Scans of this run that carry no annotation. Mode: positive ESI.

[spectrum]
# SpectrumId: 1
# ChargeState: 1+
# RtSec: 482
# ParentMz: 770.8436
(90.9761,32)
(158.9631,48)
(226.9500,100)
(294.9362,7)
(362.9243,26)
(430.9112,14)

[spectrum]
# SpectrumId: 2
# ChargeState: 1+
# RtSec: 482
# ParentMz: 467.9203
(90.9761,100)
(158.9630,63)
(226.9500,24)

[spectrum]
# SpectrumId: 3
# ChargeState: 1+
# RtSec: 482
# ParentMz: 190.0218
(107.9659,25)
(121.9653,25)
(123.9634,16)
(123.9810,15)
(125.9791,23)
(144.9811,6)
(148.9949,29)
(149.0118,5)
(149.0810,13)
(167.0056,100)
(167.0226,19)
(177.0013,8)
(190.0219,16)

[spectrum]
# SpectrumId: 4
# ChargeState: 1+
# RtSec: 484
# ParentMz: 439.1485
(80.9475,21)
(90.9760,56)
(158.9630,19)
(226.9501,7)
(357.1447,29)
(371.1603,100)
(398.1129,12)

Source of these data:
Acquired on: Q Exactive
Sample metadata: run type: pooled QC
Title: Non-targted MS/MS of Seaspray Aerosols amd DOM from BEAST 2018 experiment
